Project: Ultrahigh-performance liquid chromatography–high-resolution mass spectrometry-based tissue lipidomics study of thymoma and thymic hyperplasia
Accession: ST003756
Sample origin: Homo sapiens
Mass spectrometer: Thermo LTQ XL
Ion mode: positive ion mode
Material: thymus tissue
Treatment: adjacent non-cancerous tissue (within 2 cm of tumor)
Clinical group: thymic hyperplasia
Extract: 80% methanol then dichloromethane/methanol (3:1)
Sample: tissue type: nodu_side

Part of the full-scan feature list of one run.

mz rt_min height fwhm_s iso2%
974.739 13.80 1.8e4 14 -
897.634 13.80 1.1e4 13 -
813.585 13.81 2.0e4 12 23
813.630 13.83 3.4e4 13 -
814.647 13.83 3.3e4 21 -
814.739 13.83 2.3e4 8 -
200.176 13.83 1.2e4 14 -
813.594 13.83 1.2e4 16 -
851.638 13.83 1.1e4 13 -
973.737 13.86 6.0e4 14 -
814.619 13.86 1.3e4 11 -
813.550 13.86 1.1e4 16 -
756.590 13.88 6.5e4 16 9
385.339 13.88 9.1e3 17 -
594.581 13.89 3.5e4 11 9
384.336 13.89 2.1e4 32 -
787.622 13.89 1.3e4 9 -
429.384 13.89 1.0e4 21 -
813.558 13.91 1.2e4 24 -
787.600 13.91 1.2e4 21 -
790.579 13.91 1.0e4 10 -
809.649 13.92 1.8e4 14 -
356.352 13.92 1.3e4 72 -
857.630 13.92 1.1e4 14 -
892.677 13.94 7.2e4 14 13
813.661 13.94 4.4e4 9 -
691.671 13.96 4.3e4 11 -
384.334 13.96 2.3e4 19 -
198.312 13.96 1.9e4 9 -
1029.952 13.96 1.5e4 11 24
668.594 13.97 2.1e4 15 -
628.601 13.99 1.8e4 13 -
1051.933 13.99 1.0e4 11 -
812.616 13.99 9.9e3 26 -
839.698 14.00 4.6e4 13 -
692.674 14.00 1.8e4 14 -
800.660 14.00 9.6e3 7 -
761.588 14.00 9.2e3 62 -
198.308 14.02 1.7e4 8 -
832.603 14.02 9.4e3 14 -
767.687 14.03 4.7e4 65 -
866.662 14.03 2.0e4 11 -
572.441 14.03 1.3e4 61 -
1003.935 14.03 1.2e4 8 -
665.655 14.05 2.9e4 9 -
642.578 14.05 1.7e4 9 -
654.565 14.05 1.5e4 23 -
200.178 14.05 1.3e4 12 -
832.619 14.05 1.3e4 9 -
338.334 14.05 9.9e3 7 -
602.586 14.06 1.1e4 9 -
664.587 14.08 4.4e4 10 -
813.634 14.08 1.9e4 16 -
814.633 14.08 1.8e4 29 -
384.328 14.08 1.5e4 24 -
384.370 14.08 1.4e4 12 -
768.690 14.10 2.3e4 44 -
813.620 14.10 1.9e4 13 -
789.694 14.10 1.0e4 7 -
813.783 14.11 9.6e3 8 -
429.372 14.11 8.9e3 12 -
813.584 14.13 1.0e4 8 -
813.594 14.14 9.5e3 8 -
813.757 14.16 1.7e4 8 -
813.731 14.18 3.3e4 3 -
384.337 14.18 3.2e4 13 -
792.565 14.18 2.9e4 59 -
200.180 14.18 1.4e4 8 -
896.711 14.19 4.9e4 18 20
868.677 14.19 4.1e4 18 -
384.356 14.19 2.8e4 47 -
429.368 14.19 1.2e4 30 -
826.660 14.19 1.0e4 11 -
925.745 14.19 1.0e4 20 -
338.331 14.21 1.5e4 16 -
788.555 14.22 1.2e4 11 -
815.634 14.22 9.3e3 39 -
832.661 14.24 2.2e4 8 -
816.667 14.24 1.4e4 5 -
850.629 14.24 8.9e3 10 -
782.606 14.25 4.7e4 11 11
708.613 14.27 3.5e4 8 13
813.726 14.27 2.5e4 4 -
840.573 14.27 2.2e4 62 -
200.177 14.27 1.2e4 24 -
676.678 14.27 1.2e4 20 -
198.310 14.29 1.7e4 24 -
706.597 14.30 4.9e4 8 -
593.597 14.30 3.6e4 8 -
902.697 14.30 1.8e4 16 -
592.601 14.30 9.5e3 9 -
784.666 14.32 4.4e4 8 14
824.614 14.32 3.2e4 7 13
734.628 14.32 1.7e4 9 -
732.613 14.33 1.0e4 11 -
844.604 14.35 2.7e4 70 -
675.675 14.35 2.0e4 25 -
690.602 14.36 1.7e4 9 -
858.634 14.36 1.7e4 8 -
238.095 14.36 1.2e4 79 -
841.576 14.36 1.1e4 42 -
819.592 14.38 1.8e4 60 -
924.742 14.38 1.6e4 10 -
752.639 14.38 1.3e4 26 -
813.651 14.38 1.2e4 8 -
813.728 14.38 1.2e4 7 -
384.358 14.40 2.5e4 126 -
872.635 14.40 2.4e4 12 -
894.692 14.40 2.2e4 10 -
429.416 14.40 1.1e4 20 -
876.683 14.41 5.5e4 10 -
845.607 14.41 1.4e4 61 -
789.685 14.43 5.9e4 6 13
384.371 14.44 1.0e4 23 -
856.677 14.44 9.5e3 18 -
830.661 14.46 1.7e4 15 -
873.639 14.46 1.1e4 10 -
801.653 14.46 1.0e4 10 -
836.233 14.46 9.1e3 5 -
816.573 14.48 1.4e4 13 -
608.596 14.48 1.3e4 6 -
851.669 14.48 9.5e3 17 -
818.589 14.49 4.1e4 64 -
664.623 14.51 3.4e4 10 -
598.576 14.51 1.7e4 59 -
792.670 14.51 1.4e4 14 -
189.102 14.52 5.8e4 280 -
904.758 14.52 4.0e4 10 -
909.714 14.52 1.2e4 9 -
422.303 14.55 6.0e4 133 -
788.543 14.55 1.7e4 62 -
780.633 14.55 1.6e4 29 -
812.541 14.55 1.4e4 59 -
679.670 14.55 1.4e4 9 -
828.684 14.57 6.2e4 16 17
930.774 14.57 2.4e4 10 -
804.673 14.57 1.3e4 11 -
635.500 14.57 9.9e3 7 -
614.571 14.59 4.0e4 9 -
776.652 14.59 2.4e4 9 -
619.526 14.59 1.7e4 13 -
384.330 14.59 1.3e4 8 -
694.597 14.59 1.2e4 8 -
384.336 14.60 2.3e4 21 -
661.516 14.60 2.0e4 8 -
766.655 14.60 1.6e4 34 -
384.373 14.60 9.7e3 20 -
429.393 14.60 9.1e3 14 -
666.603 14.62 6.4e4 8 -
645.542 14.62 4.0e4 7 -
668.618 14.62 3.6e4 7 -
904.714 14.62 3.0e4 10 28
251.144 14.62 1.8e4 109 -
384.322 14.62 8.9e3 31 -
656.582 14.63 4.6e4 19 -
784.621 14.65 3.3e4 16 -
738.623 14.65 1.0e4 55 -
654.615 14.65 9.8e3 6 -
808.621 14.67 8.8e4 6 8
677.691 14.67 5.1e4 8 -
1015.973 14.67 2.0e4 6 -
854.699 14.68 8.7e4 13 16
798.681 14.68 1.8e4 6 -
684.612 14.68 1.7e4 15 -
580.601 14.68 1.1e4 11 -
989.956 14.70 2.6e4 9 31
628.600 14.70 1.7e4 8 -
429.416 14.71 1.0e4 16 -
708.511 14.73 6.2e4 44 -
384.337 14.73 2.3e4 16 -
429.393 14.73 1.0e4 6 -
810.636 14.74 3.1e4 9 19
198.312 14.76 1.8e4 14 -
682.486 14.76 9.8e3 35 -
709.514 14.78 2.4e4 50 -
764.638 14.78 1.3e4 46 -
686.583 14.78 1.2e4 13 -
1054.953 14.78 1.1e4 13 -
670.610 14.79 6.8e4 12 10
870.693 14.79 5.6e4 14 17
630.618 14.79 5.5e4 14 -
920.709 14.79 3.9e4 8 -
818.662 14.79 1.7e4 8 -
200.178 14.81 1.4e4 18 -
790.580 14.81 9.0e3 9 -
894.693 14.82 3.2e4 8 -
880.714 14.82 2.8e4 16 -
1031.967 14.82 2.5e4 14 41
663.452 14.82 1.7e4 30 -
974.749 14.82 1.5e4 5 -
816.734 14.82 1.4e4 9 -
838.684 14.82 1.3e4 9 -
648.603 14.82 1.1e4 12 -
622.613 14.84 9.7e4 6 -
885.661 14.84 1.8e4 13 -
674.643 14.84 1.0e4 8 -
896.710 14.87 2.0e4 8 -
1053.949 14.87 1.9e4 12 -
836.652 14.87 1.0e4 20 -
772.273 14.87 9.1e3 19 -
734.628 14.89 4.1e4 15 -
837.679 14.89 2.3e4 12 -
815.743 14.89 1.4e4 15 -
834.716 14.89 1.0e4 56 -
736.644 14.90 4.9e4 10 11
631.624 14.90 1.3e4 9 -
816.649 14.90 1.0e4 13 -
828.646 14.92 2.3e4 14 -
762.659 14.92 1.7e4 14 -
860.732 14.93 2.0e4 22 -
338.335 14.93 1.0e4 12 -
311.014 14.95 7.9e4 132 -
906.774 14.95 5.0e4 12 -
198.308 14.95 1.6e4 6 -
760.643 14.95 1.4e4 23 -
932.790 14.96 2.5e4 22 -
934.805 14.98 1.7e4 12 -
911.729 14.98 1.3e4 13 -
852.647 14.98 1.0e4 8 -
812.696 15.00 3.5e4 7 -
906.258 15.00 2.2e4 7 54
384.336 15.00 2.1e4 15 -
830.716 15.01 1.7e4 5 -
933.792 15.01 1.5e4 17 -
651.648 15.01 1.2e4 7 -
200.180 15.01 1.1e4 5 -
786.658 15.03 1.1e4 20 -
665.691 15.03 1.1e4 7 -
789.677 15.03 1.0e4 14 -
650.646 15.04 1.5e4 6 -
198.308 15.04 1.4e4 17 -
429.366 15.04 9.5e3 10 -
874.652 15.09 4.0e4 13 14
912.763 15.09 2.4e4 35 -
170.066 15.11 4.8e4 115 -
906.730 15.11 2.6e4 14 -
696.612 15.11 1.2e4 6 -
829.714 15.12 4.6e4 15 -
636.628 15.12 2.1e4 7 -
830.700 15.14 6.9e4 12 18
856.714 15.14 3.7e4 16 19
338.333 15.16 1.5e4 5 -
662.643 15.16 1.3e4 13 -
880.715 15.17 6.9e4 10 15
886.748 15.17 3.2e4 31 -
804.683 15.17 1.2e4 11 -
794.686 15.17 1.0e4 24 -
862.666 15.17 9.7e3 8 -
908.791 15.19 1.6e4 9 -
940.795 15.19 1.3e4 30 -
812.652 15.21 1.8e4 13 -
914.780 15.22 4.6e4 38 -
786.635 15.22 1.2e4 13 -
837.654 15.22 9.2e3 9 -
712.644 15.24 3.4e4 9 13
642.602 15.24 2.7e4 35 -
836.651 15.24 9.6e3 12 -
647.557 15.24 9.4e3 12 -
384.365 15.24 9.3e3 17 -
684.614 15.25 1.0e5 10 8
429.414 15.25 1.5e4 7 -
679.707 15.27 3.1e4 8 8
846.291 15.30 1.8e4 13 -
741.599 15.32 1.8e4 9 -
643.605 15.32 1.2e4 35 -
757.572 15.32 1.1e4 10 -
429.373 15.32 9.8e3 11 -
250.956 15.34 4.0e4 111 -
872.709 15.34 3.2e4 13 14
863.751 15.34 1.9e4 38 -
715.582 15.34 9.6e3 12 -
836.732 15.35 1.4e4 39 -
922.725 15.35 1.1e4 9 -
862.748 15.38 3.8e4 36 -
650.644 15.38 3.5e4 7 -
384.336 15.38 2.2e4 42 -
898.724 15.38 1.3e4 15 -
198.308 15.38 1.2e4 5 -
429.418 15.38 1.2e4 35 -
137.046 15.38 1.2e4 49 -
762.660 15.40 7.7e4 15 -
205.075 15.40 1.6e4 112 -
909.693 15.40 1.2e4 18 -
921.750 15.40 1.0e4 18 -
200.179 15.40 9.0e3 19 -
788.676 15.42 5.8e4 12 -
790.691 15.42 3.1e4 14 -
893.719 15.43 2.3e4 15 -
1026.787 15.43 1.1e4 13 79
869.720 15.43 9.3e3 18 -
838.748 15.45 1.1e4 19 -
976.771 15.45 9.5e3 24 -
830.662 15.47 2.7e4 8 -
223.149 15.47 1.2e4 92 -
138.055 15.48 8.4e4 178 -
842.722 15.48 2.9e4 7 30
814.692 15.50 9.7e4 7 -
171.149 15.50 8.4e4 325 -
113.107 15.50 2.5e4 74 -
944.826 15.50 2.2e4 36 -
942.810 15.50 2.0e4 21 -
791.694 15.50 1.7e4 16 -
443.420 15.50 1.7e4 61 -
1052.802 15.50 1.2e4 9 58
864.765 15.51 4.9e4 32 -
436.341 15.51 2.7e4 73 -
895.735 15.51 2.4e4 19 -
920.817 15.51 1.0e4 13 -
750.659 15.53 1.5e4 13 -
230.175 15.53 1.3e4 49 -
429.389 15.53 1.2e4 11 -
945.829 15.55 1.7e4 36 -
221.060 15.55 1.4e4 86 -
198.303 15.55 1.3e4 19 -
896.738 15.56 1.2e4 35 -
911.708 15.56 1.1e4 37 -
485.467 15.58 1.8e4 54 -
125.107 15.59 1.9e4 72 -
384.337 15.61 1.6e4 5 -
800.747 15.64 9.0e3 14 -
892.739 15.66 8.2e4 7 13
840.706 15.66 3.1e4 14 -
920.769 15.66 2.3e4 8 -
921.311 15.66 1.7e4 16 37
867.726 15.66 1.0e4 21 -
338.331 15.68 1.1e4 10 -
766.692 15.69 1.0e5 7 10
946.842 15.69 1.7e4 33 25
759.588 15.69 1.1e4 8 -
717.600 15.69 9.2e3 6 -
123.055 15.71 5.0e4 327 -
920.309 15.71 1.7e4 18 -
897.751 15.71 1.6e4 15 -
743.614 15.71 1.6e4 9 -
867.783 15.71 1.5e4 17 -
429.392 15.71 1.4e4 40 -
116.143 15.73 6.1e4 92 -
384.364 15.73 9.7e3 19 -
918.812 15.74 1.0e5 27 -
769.630 15.74 2.6e4 11 16
785.605 15.74 1.7e4 7 -
102.126 15.74 1.3e4 11 -
104.070 15.74 9.4e3 14 -
866.721 15.76 1.9e4 21 -
1028.804 15.76 9.4e3 11 -
819.726 15.77 3.5e4 13 -
114.066 15.77 1.9e4 78 -
921.751 15.77 1.1e4 9 -
111.091 15.79 1.5e4 20 -
218.139 15.79 1.3e4 64 -
978.787 15.79 1.1e4 15 -
384.325 15.79 9.7e3 23 -
837.635 15.81 2.9e4 8 15
795.645 15.81 1.8e4 9 -
811.619 15.81 1.2e4 12 -
1054.818 15.81 1.0e4 13 -
821.662 15.82 3.4e4 8 14
130.159 15.82 2.0e4 22 -
918.753 15.84 2.4e4 17 -
1030.818 15.84 1.1e4 14 -
457.436 15.86 2.4e4 75 -
866.780 15.86 2.2e4 23 -
1004.803 15.86 2.1e4 11 28
429.395 15.89 1.8e4 15 -
863.651 15.89 1.8e4 9 -
847.677 15.90 2.0e4 7 20
872.759 15.90 1.1e4 9 -
268.076 15.90 9.0e3 80 -
752.675 15.92 2.0e4 12 -
198.305 15.92 1.3e4 15 -
880.718 15.94 1.0e5 15 14
899.709 15.94 5.2e4 9 -
915.683 15.94 5.1e4 10 -
908.748 15.94 2.5e4 13 23
778.691 15.94 2.2e4 23 -
189.097 15.95 2.2e4 83 -
944.769 15.95 1.8e4 12 -
874.695 15.95 1.1e4 13 -
890.669 15.95 9.5e3 15 -
200.172 15.95 9.0e3 5 -
384.336 15.97 2.5e4 39 -
776.748 15.97 1.0e4 8 -
104.107 15.98 2.5e4 61 -
802.764 16.00 5.6e4 7 11
873.693 16.00 1.9e4 13 -
847.822 16.00 1.6e4 9 23
898.773 16.00 1.3e4 18 -
779.694 16.00 1.2e4 21 -
889.667 16.02 2.0e4 14 -
994.329 16.03 2.0e4 13 -
922.842 16.05 1.2e4 8 -
771.646 16.07 2.2e4 7 -
787.620 16.07 1.9e4 5 -
769.712 16.08 1.8e4 6 -
338.332 16.08 8.9e3 7 -
797.662 16.11 4.0e4 8 16
839.652 16.11 3.3e4 8 22
882.752 16.11 1.4e4 18 -
429.418 16.11 1.3e4 14 -
384.365 16.11 1.1e4 23 -
